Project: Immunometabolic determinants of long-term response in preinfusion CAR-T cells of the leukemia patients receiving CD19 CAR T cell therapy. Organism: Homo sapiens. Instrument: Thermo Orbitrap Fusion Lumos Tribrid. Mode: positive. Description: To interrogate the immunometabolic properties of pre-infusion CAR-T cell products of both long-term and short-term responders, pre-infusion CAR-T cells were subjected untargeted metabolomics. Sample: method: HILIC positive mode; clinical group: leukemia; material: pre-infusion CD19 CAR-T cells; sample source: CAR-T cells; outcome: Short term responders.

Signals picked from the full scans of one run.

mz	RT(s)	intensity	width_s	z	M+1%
376.145	569	1.3e5	3	-	-
274.274	569	1.2e5	5	-	-
606.084	569	1.1e5	2	-	-
264.160	569	1.1e5	3	-	-
350.858	569	1.1e5	4	-	-
404.026	569	9.6e4	3	-	-
157.975	570	6.5e5	3	-	-
129.102	570	5.2e5	10	-	-
175.985	570	2.8e5	3	-	-
640.045	570	2.0e5	2	-	-
87.055	570	1.6e5	8	-	-
315.889	570	9.1e4	5	-	-
381.100	573	9.8e5	7	-	-
262.051	573	5.3e5	6	-	-
142.948	573	4.8e5	9	-	-
293.908	573	3.9e5	9	-	-
210.993	573	3.8e5	14	-	-
428.037	573	2.3e5	13	-	-
247.094	573	2.1e5	17	-	-
427.095	573	1.8e5	3	-	-
164.008	573	1.8e5	8	-	-
508.003	573	1.3e5	10	-	-
359.119	573	1.1e5	9	-	-
372.840	573	9.9e4	9	-	-
74.096	574	9.2e5	6	-	-
90.091	574	5.5e5	40	-	-
142.026	574	5.3e5	30	-	-
229.004	574	2.4e5	10	-	-
324.928	574	1.5e5	7	-	-
376.145	574	1.0e5	11	-	-
123.055	575	9.1e5	7	-	-
129.102	575	4.5e5	12	-	-
137.065	575	3.5e5	22	-	-
167.090	575	2.0e5	132	-	-
122.081	575	1.9e5	30	-	-
295.903	575	1.3e5	8	-	-
186.993	575	1.2e5	17	-	-
252.020	575	8.5e5	11	1	11
152.047	575	4.6e5	56	-	-
126.136	575	4.0e5	159	-	-
